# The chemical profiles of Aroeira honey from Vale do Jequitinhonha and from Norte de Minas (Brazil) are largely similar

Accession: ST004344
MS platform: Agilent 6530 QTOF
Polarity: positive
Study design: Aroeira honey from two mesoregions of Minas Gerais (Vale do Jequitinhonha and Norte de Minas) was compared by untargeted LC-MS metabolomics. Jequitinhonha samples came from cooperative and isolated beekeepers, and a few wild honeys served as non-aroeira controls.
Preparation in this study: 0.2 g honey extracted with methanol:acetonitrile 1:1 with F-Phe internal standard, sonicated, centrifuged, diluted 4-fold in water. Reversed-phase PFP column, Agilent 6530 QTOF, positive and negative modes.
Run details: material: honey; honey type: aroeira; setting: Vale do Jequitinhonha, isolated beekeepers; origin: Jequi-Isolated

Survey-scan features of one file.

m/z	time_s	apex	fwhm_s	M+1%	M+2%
100.932	522	1.5e3	25	-	-
152.981	522	1.1e3	18	-	-
142.049	522	1.0e3	3	-	-
254.094	522	9.9e2	5	-	-
234.150	522	1.3e3	5	-	-
166.086	522	1.2e3	5	-	-
140.956	522	1.2e3	4	-	-
244.942	523	2.1e3	40	-	-
122.968	523	1.2e3	19	-	-
304.126	523	1.2e3	3	-	-
265.022	523	1.1e3	8	-	-
295.127	523	1.1e3	3	-	-
158.062	523	2.1e3	5	-	-
334.104	523	1.6e3	4	-	-
347.083	523	1.3e3	7	-	-
522.186	523	1.1e3	4	-	-
158.060	524	3.4e3	5	-	-
114.065	524	1.2e3	11	-	-
229.071	524	1.2e3	7	-	-
271.108	524	1.6e3	5	-	-
260.068	524	1.2e3	4	-	-
365.170	524	1.2e3	4	-	-
216.978	524	1.0e3	9	-	-
211.086	525	2.0e3	4	-	-
319.131	525	1.2e3	8	-	-
155.154	525	3.2e3	12	-	-
324.137	525	1.3e3	20	-	-
389.176	526	1.2e3	3	-	-
233.137	526	1.1e3	15	-	-
309.069	526	1.0e3	4	-	-
317.116	527	1.5e3	4	-	-
126.968	527	1.4e3	12	-	-
376.099	527	1.1e3	6	-	-
266.130	527	3.6e3	5	24	-
161.061	527	1.5e3	13	-	-
116.931	527	1.4e3	7	-	-
315.156	527	1.4e3	13	-	-
222.149	527	1.2e3	8	-	-
111.044	527	9.5e2	15	-	-
102.056	528	2.0e3	3	-	-
347.122	528	1.8e3	15	-	-
128.952	528	1.7e3	97	-	-
140.959	528	1.0e3	5	-	-
153.134	528	1.0e3	4	-	-
554.968	529	3.2e3	5	39	59
552.971	529	2.1e3	5	-	-
309.124	529	1.3e3	47	-	-
449.188	529	1.2e3	4	-	-
370.187	529	9.5e2	4	-	-
243.941	529	9.3e2	16	-	-
284.068	529	1.9e3	4	-	-
285.062	529	1.9e3	5	-	-
142.946	529	1.1e3	2	-	-
135.081	529	9.3e2	16	-	-
151.114	530	1.3e3	8	-	-
387.143	530	1.1e3	4	-	-
209.115	530	1.8e3	8	-	-
164.932	530	1.0e3	12	-	-
151.111	530	9.4e2	7	-	-
311.140	531	1.2e3	8	-	-
161.057	531	1.1e3	4	-	-
287.109	531	1.5e3	10	-	-
345.043	531	1.5e3	16	-	-
194.122	531	9.7e2	6	-	-
236.150	531	9.3e2	5	-	-
179.071	531	9.2e2	16	-	-
184.028	532	3.6e3	3	-	-
207.032	532	1.8e3	11	-	-
234.031	532	1.8e3	5	-	-
119.049	532	1.4e3	8	-	-
399.125	532	1.4e3	9	-	-
253.029	532	1.3e3	4	-	-
317.113	532	1.1e3	3	-	-
290.155	532	1.0e3	6	-	-
211.146	532	9.5e2	5	-	-
303.013	532	9.2e2	4	-	-
585.128	532	3.5e3	3	-	-
300.979	532	3.3e3	5	22	-
121.065	532	2.9e3	3	-	-
238.979	532	2.5e3	7	-	-
159.043	532	2.4e3	6	-	-
425.053	532	2.3e3	4	-	-
264.980	532	2.2e3	5	-	-
223.001	532	1.5e3	6	-	-
147.984	532	1.2e3	6	-	-
567.119	532	1.1e3	3	-	-
501.046	532	1.0e3	3	-	-
407.139	532	9.8e2	5	-	-
170.030	533	3.3e3	3	-	-
455.153	533	2.5e3	5	-	-
135.044	533	2.4e3	9	-	-
118.980	533	2.0e3	8	-	-
254.952	533	1.8e3	5	-	-
373.180	533	1.8e3	9	-	-
159.040	533	1.8e3	4	-	-
365.106	533	1.6e3	7	-	-
403.070	533	1.5e3	4	-	-
431.065	533	1.2e3	5	-	-
471.126	533	1.1e3	3	-	-
349.102	533	1.0e3	5	-	-
193.018	533	9.6e2	4	-	-
208.989	533	2.6e3	5	-	-
236.986	533	2.4e3	5	-	-
205.035	533	2.3e3	7	-	-
329.170	533	1.7e3	4	-	-
225.035	533	1.6e3	5	-	-
245.079	533	1.2e3	9	-	-
210.984	533	1.1e3	5	-	-
107.049	533	1.0e3	10	-	-
241.098	533	1.0e3	7	-	-
160.085	533	9.8e2	4	-	-
315.156	534	1.3e3	5	-	-
349.098	534	1.3e3	19	-	-
281.104	534	1.0e3	4	-	-
188.040	534	1.0e3	4	-	-
327.132	534	9.5e2	4	-	-
285.124	534	2.5e3	3	24	-
143.073	534	2.1e3	3	-	-
186.149	534	1.1e3	20	-	-
153.139	534	1.1e3	15	-	-
116.069	534	1.0e3	10	-	-
223.063	534	1.0e3	11	-	-
115.055	534	9.7e2	7	-	-
201.122	535	1.2e3	4	-	-
234.147	535	1.1e3	6	-	-
170.070	535	1.1e3	4	-	-
175.121	535	1.6e3	3	-	-
415.187	535	1.2e3	4	-	-
351.092	535	1.1e3	15	-	-
347.086	536	1.5e3	17	-	-
264.984	536	9.4e2	4	-	-
267.120	536	1.9e3	4	-	-
382.150	536	1.2e3	12	-	-
239.118	536	1.1e3	3	-	-
300.976	537	1.1e3	3	-	-
299.103	537	2.5e3	4	-	-
130.197	537	1.1e3	4	-	-
327.202	538	2.5e3	5	-	-
365.161	538	1.6e3	4	-	-
122.967	538	1.1e3	6	-	-
133.064	538	9.6e2	6	-	-
217.107	538	1.5e3	12	-	-
149.057	539	1.5e3	6	-	-
273.100	539	3.5e3	5	-	-
117.058	539	2.7e3	7	-	-
161.060	539	1.5e3	5	-	-
104.049	539	1.2e3	7	-	-
128.049	540	2.1e3	4	-	-
287.112	540	2.0e3	12	-	-
273.102	540	3.6e3	4	-	-
118.065	540	3.1e3	8	-	-
303.104	540	2.3e3	5	-	-
384.156	540	2.1e3	5	-	-
195.157	540	1.5e3	3	-	-
104.051	540	1.3e3	8	-	-
143.003	540	9.2e2	5	-	-
135.117	541	2.5e3	4	-	-
325.070	541	1.1e3	3	-	-
120.908	541	1.0e3	7	-	-
153.132	541	2.1e3	5	-	-
121.098	541	1.3e3	8	-	-
133.101	541	1.1e3	7	-	-
164.929	541	9.3e2	23	-	-
257.129	542	1.4e3	10	-	-
245.078	542	1.1e3	8	-	-
209.115	542	3.5e3	6	-	-
271.085	542	1.6e3	4	-	-
299.062	542	1.2e3	4	-	-
245.136	543	2.3e3	9	-	-
186.149	543	1.3e3	19	-	-
365.109	543	9.6e2	5	-	-
365.103	543	1.4e3	11	-	-
263.139	544	3.4e3	3	-	-
363.162	544	3.1e3	4	19	-
347.122	544	2.0e3	27	-	-
273.182	544	1.4e3	6	-	-
419.147	544	9.8e2	3	-	-
167.036	544	9.8e2	13	-	-
148.112	544	9.3e2	6	-	-
297.242	545	1.7e3	4	-	-
284.106	545	1.5e3	4	-	-
299.064	545	1.4e3	8	-	-
265.023	545	1.0e3	14	-	-
195.094	545	9.6e2	5	-	-
285.124	546	2.1e3	6	-	-
126.967	546	1.3e3	20	-	-
387.156	546	1.1e3	3	-	-
305.156	547	2.3e3	12	-	-
267.121	547	2.3e3	4	-	-
275.147	547	2.0e3	5	-	-
120.954	547	1.6e3	10	-	-
149.058	547	1.8e3	4	-	-
279.160	547	1.3e3	12	-	-
140.952	547	1.1e3	7	-	-
261.129	548	2.3e3	12	-	-
366.114	548	1.4e3	3	-	-
167.108	548	1.0e3	6	-	-
371.170	548	1.1e3	5	-	-
127.039	548	9.4e2	27	-	-
455.152	549	3.0e3	4	33	-
382.151	549	1.6e3	10	-	-
443.801	549	1.3e3	5	-	-
100.931	549	1.2e3	11	-	-
259.117	549	1.1e3	4	-	-
309.123	549	2.6e3	4	-	-
297.239	549	1.9e3	5	-	-
129.102	549	1.5e3	23	-	-
446.796	549	1.0e3	11	-	-
377.143	550	1.3e3	6	-	-
223.096	550	1.1e3	12	-	-
152.980	550	9.4e2	13	-	-
121.029	550	3.4e3	26	-	-
199.028	550	1.0e3	18	-	-
353.302	550	9.3e2	24	-	-
303.141	551	2.3e3	4	-	-
176.986	551	1.6e3	3	-	-
140.957	551	1.1e3	8	-	-
273.221	551	1.1e3	8	-	-
123.116	551	1.1e3	16	-	-
379.150	551	2.2e3	6	-	-
181.108	551	1.6e3	4	-	-
206.119	551	1.5e3	4	-	-
105.034	551	1.5e3	8	-	-
414.270	551	1.3e3	32	-	-
193.931	551	1.2e3	14	-	-
109.072	551	1.1e3	6	-	-
271.066	552	2.5e3	5	-	-
239.114	552	2.5e3	4	-	-
383.299	552	1.9e3	5	-	-
289.124	552	1.8e3	5	-	-
146.096	552	1.1e3	7	-	-
225.061	552	9.3e2	4	-	-
247.094	552	3.2e3	4	-	-
445.265	552	2.9e3	3	31	-
255.090	552	2.8e3	4	-	-
467.188	552	2.8e3	3	-	-
258.124	552	2.4e3	2	-	-
143.001	552	2.2e3	4	-	-
387.169	552	2.1e3	4	-	-
265.071	552	2.1e3	4	-	-
541.223	552	2.0e3	4	34	-
249.092	552	2.0e3	3	-	-
321.029	552	1.9e3	3	-	-
323.029	552	1.8e3	5	-	-
469.184	552	1.6e3	4	-	-
111.082	552	1.5e3	7	-	-
136.117	552	1.4e3	5	-	-
111.011	552	1.4e3	7	-	-
263.133	552	1.2e3	5	-	-
172.101	552	1.2e3	2	-	-
267.064	552	1.2e3	13	-	-
223.064	552	1.2e3	39	-	-
281.046	552	1.2e3	4	-	-
225.056	552	1.1e3	2	-	-
478.234	552	9.7e2	2	-	-
243.119	552	9.3e2	7	-	-
469.133	553	2.0e3	5	-	-
105.070	553	1.9e3	8	-	-
279.045	553	1.9e3	4	-	-
253.051	553	1.8e3	3	-	-
371.182	553	1.7e3	2	-	-
243.024	553	1.7e3	5	-	-
314.130	553	1.3e3	6	-	-
455.208	553	1.2e3	3	-	-
551.253	553	1.2e3	3	-	-
199.117	553	1.1e3	2	-	-
142.949	553	1.1e3	18	-	-
192.102	553	1.1e3	4	-	-
208.122	553	1.1e3	2	-	-
105.044	553	1.0e3	5	-	-
309.097	553	9.9e2	4	-	-
315.156	553	2.7e3	59	29	-
109.102	553	2.5e3	5	-	-
259.120	553	1.9e3	2	-	-
141.037	553	1.1e3	8	-	-
233.134	553	1.1e3	15	-	-
120.046	553	9.7e2	9	-	-
119.086	553	9.6e2	10	-	-
373.183	554	2.5e3	5	-	-
351.099	554	1.0e3	5	-	-
200.108	554	1.2e3	5	-	-
303.135	555	2.3e3	3	-	-
215.127	555	1.6e3	11	-	-
382.147	555	1.5e3	16	-	-
371.169	555	1.5e3	2	-	-
147.056	555	3.7e3	5	-	-
167.106	555	1.6e3	3	-	-
243.942	555	1.1e3	17	-	-
201.123	555	1.0e3	7	-	-
259.114	556	2.0e3	4	-	-
359.158	556	1.6e3	10	-	-
121.100	556	1.1e3	9	-	-
228.102	556	1.0e3	8	-	-
329.173	556	2.7e3	28	34	-
311.139	556	1.3e3	13	-	-
411.164	557	1.8e3	6	-	-
285.122	557	1.3e3	10	-	-
123.081	557	1.1e3	4	-	-
193.141	557	1.1e3	5	-	-
216.979	557	1.0e3	21	-	-
179.072	557	9.8e2	7	-	-
133.065	557	9.3e2	11	-	-
135.082	557	9.3e2	7	-	-
319.174	557	2.9e3	5	-	-
215.082	557	2.5e3	5	-	-
483.146	557	1.3e3	4	-	-
377.166	557	1.2e3	3	-	-
287.143	557	1.1e3	5	-	-
384.157	557	9.5e2	6	-	-
336.107	557	9.3e2	5	-	-
261.130	558	2.0e3	11	-	-
178.086	558	1.8e3	5	-	-
267.061	558	1.1e3	4	-	-
294.133	558	9.9e2	5	-	-
289.161	558	2.8e3	6	21	-
271.085	558	2.5e3	3	24	-
245.075	558	1.2e3	4	-	-
140.959	558	1.1e3	6	-	-
363.113	558	1.0e3	15	-	-
441.802	559	1.5e3	26	-	-
188.070	559	1.1e3	8	-	-
204.982	559	1.0e3	13	-	-
207.035	559	9.8e2	3	-	-
347.085	559	1.9e3	19	24	-
943.992	559	1.8e3	7	-	-
226.104	559	1.2e3	3	-	-
193.928	559	1.2e3	5	-	-
166.958	559	9.3e2	9	-	-
337.090	559	9.3e2	4	-	-
309.122	560	1.3e3	4	-	-
924.015	560	1.3e3	15	-	-
104.108	560	1.1e3	12	-	-
179.070	560	1.0e3	10	-	-
127.073	560	1.1e3	13	-	-
152.902	560	1.1e3	3	-	-
149.061	561	1.7e3	16	-	-
279.160	561	1.4e3	12	-	-
151.034	561	1.0e3	6	-	-
264.124	561	9.8e2	16	-	-
139.076	562	1.5e3	18	-	-
446.799	562	1.1e3	9	-	-
286.202	562	2.5e3	4	-	-
365.106	562	1.7e3	9	-	-
303.099	562	9.6e2	5	-	-
107.050	563	3.0e3	6	-	-
372.156	563	1.3e3	4	-	-
325.272	563	1.1e3	19	-	-
167.033	563	1.1e3	12	-	-
351.135	563	1.0e3	8	-	-
273.223	563	1.0e3	4	-	-
194.975	563	3.7e3	4	-	-
265.006	563	2.8e3	6	-	-
191.001	563	2.5e3	5	-	-
251.016	563	1.8e3	5	-	-
316.974	563	1.6e3	4	-	-
147.983	563	1.6e3	6	-	-
359.134	563	1.5e3	5	-	-
421.021	563	1.3e3	3	-	-
385.048	563	1.2e3	3	-	-
244.046	563	1.1e3	5	-	-
313.122	563	1.1e3	29	-	-
111.082	563	1.0e3	5	-	-
158.098	563	9.7e2	8	-	-
207.138	564	2.0e3	4	-	-
249.024	564	2.0e3	4	-	-
359.128	564	1.5e3	4	-	-
123.045	564	1.5e3	5	-	-
399.127	564	1.4e3	29	-	-
399.040	564	1.2e3	3	-	-
379.098	564	1.2e3	4	-	-
105.044	564	1.2e3	8	-	-
207.032	564	1.2e3	6	-	-
172.065	564	1.1e3	5	-	-
473.189	564	1.0e3	5	-	-
123.119	564	1.0e3	4	-	-
158.998	564	9.9e2	5	-	-
275.998	564	9.9e2	5	-	-
335.162	564	9.9e2	4	-	-
149.096	564	9.5e2	7	-	-
349.100	564	2.0e3	33	-	-
229.100	564	1.8e3	6	-	-
153.028	564	1.7e3	4	-	-
371.166	564	1.5e3	4	-	-
204.010	564	1.4e3	4	-	-
158.061	564	1.1e3	13	-	-
368.208	564	1.1e3	5	-	-
114.066	564	1.1e3	24	-	-
425.208	564	9.7e2	4	-	-
371.228	565	2.4e3	4	-	-
373.183	565	2.3e3	4	-	-
388.257	565	1.7e3	3	41	-
463.171	565	1.4e3	13	-	-
265.027	565	1.3e3	5	-	-
127.074	565	1.3e3	15	-	-
111.044	565	1.2e3	16	-	-
141.002	565	1.1e3	27	-	-
393.297	566	2.0e3	37	-	-
311.140	566	1.4e3	11	-	-
122.056	566	1.3e3	6	-	-
289.159	566	9.4e2	4	-	-
